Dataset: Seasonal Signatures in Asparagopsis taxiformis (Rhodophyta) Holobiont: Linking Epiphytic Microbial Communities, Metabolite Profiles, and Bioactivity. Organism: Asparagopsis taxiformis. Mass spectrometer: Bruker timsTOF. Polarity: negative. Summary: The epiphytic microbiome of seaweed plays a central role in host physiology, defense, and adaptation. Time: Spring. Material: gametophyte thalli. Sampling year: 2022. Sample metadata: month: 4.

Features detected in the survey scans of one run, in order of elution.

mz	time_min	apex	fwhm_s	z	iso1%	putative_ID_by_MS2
433.332	8.57	1.2e4	9	1	34
507.372	8.57	9.6e3	5	-	-
495.315	8.57	7.5e3	12	1	34
327.291	8.60	1.6e4	9	-	-
409.333	8.60	1.1e4	12	1	29
667.443	8.63	1.8e4	9	1	40
447.348	8.63	1.4e4	9	-	-
385.307	8.63	1.1e4	7	-	-
507.315	8.63	9.1e3	19	-	-
329.249	8.66	1.4e4	7	-	-
393.301	8.66	7.9e3	7	-	-
399.324	8.66	6.5e3	7	-	-
439.307	8.69	1.6e4	12	1	29
658.472	8.69	9.4e3	12	-	-
479.337	8.69	7.6e3	11	1	32
501.380	8.69	6.1e3	22	1	33
425.363	8.71	1.5e4	12	1	27	C26H49O4-
484.305	8.71	8.0e3	7	-	-
477.304	8.74	1.8e5	7	1	32
267.233	8.74	1.4e5	13	1	17
465.304	8.74	1.2e5	7	1	30
306.200	8.74	1.8e4	46	-	-
509.331	8.74	1.2e4	12	1	30
307.196	8.74	6.9e3	41	-	-
669.458	8.77	9.1e4	8	1	41
412.343	8.77	2.2e4	8	1	28
351.291	8.77	2.0e4	9	1	26
655.443	8.77	1.9e4	8	1	42
352.322	8.77	1.4e4	8	1	24
609.437	8.77	1.1e4	6	-	-
640.425	8.77	1.1e4	8	1	37
549.383	8.81	2.8e4	8	1	38
637.432	8.81	1.8e4	13	1	37
576.430	8.81	7.5e3	6	-	-
414.323	8.81	6.2e3	11	1	31
305.249	8.84	3.5e4	8	1	23
428.338	8.84	1.6e4	9	1	32
350.307	8.84	1.1e4	17	1	25
534.302	8.84	6.9e3	6	-	-
623.416	8.84	6.7e3	11	1	46
447.348	8.87	2.8e4	8	1	30
701.412	8.87	7.1e3	9	1	35
451.379	8.87	6.9e3	9	-	-
479.320	8.90	1.7e5	7	1	31
423.348	8.90	2.0e4	9	1	32
672.488	8.90	1.8e4	24	1	47
588.431	8.90	6.7e3	7	1	44
255.233	8.93	1.3e7	9	1	17
511.473	8.93	2.3e4	6	-	-	C32H63O4-
255.712	8.93	2.2e4	6	-	-
255.470	8.93	1.9e4	6	-	-
561.438	8.93	1.9e4	13	1	45
377.306	8.93	1.8e4	7	1	22
255.702	8.93	1.5e4	7	-	-
811.466	8.93	1.3e4	17	1	46
255.551	8.93	1.2e4	7	-	-
533.456	8.93	1.2e4	6	-	-
255.638	8.93	1.1e4	7	-	-
337.237	8.93	1.0e4	9	-	-
663.506	8.93	1.0e4	7	1	52
255.659	8.93	1.0e4	7	-	-
255.602	8.93	1.0e4	7	-	-
323.221	8.93	9.6e3	7	-	-
621.404	8.93	8.9e3	9	1	44
855.494	8.93	8.3e3	28	1	45
635.417	8.93	8.1e3	9	1	49
255.753	8.93	7.9e3	7	-	-
255.915	8.93	7.1e3	7	-	-
809.466	8.93	6.5e3	7	-	-
256.139	8.93	6.3e3	7	-	-
256.127	8.93	6.2e3	7	-	-
491.320	8.96	1.8e5	9	1	33
585.529	8.96	1.2e5	9	1	41
626.446	8.96	3.2e4	9	1	43
729.626	8.96	1.6e4	9	1	51
255.510	8.96	1.2e4	7	-	-
255.793	8.96	7.7e3	7	-	-
255.821	8.96	7.1e3	9	-	-
255.834	8.96	6.3e3	7	-	-
461.364	8.99	8.1e4	9	-	-	C29H49O4-
590.446	8.99	5.8e4	7	1	37
686.504	8.99	4.6e4	9	1	42
785.452	8.99	2.4e4	7	-	-
743.459	8.99	8.5e3	7	-	-
715.427	8.99	6.4e3	13	1	43
475.343	8.99	6.2e3	15	1	32
355.322	9.02	1.2e6	7	1	24	C22H43O3-
549.383	9.02	9.1e4	7	1	33
493.336	9.05	2.9e5	6	1	34
296.260	9.05	7.6e3	37	-	-
591.201	9.09	1.5e4	46	1	31
477.358	9.09	1.4e4	9	1	32
613.248	9.09	9.3e3	52	1	35
783.470	9.09	7.1e3	21	1	48
448.320	9.09	6.8e3	6	-	-
589.203	9.09	6.7e3	44	1	34
651.448	9.12	1.7e5	7	1	40
637.432	9.12	4.4e4	7	1	38
555.224	9.12	2.3e4	46	1	27
601.230	9.12	2.2e4	46	1	29
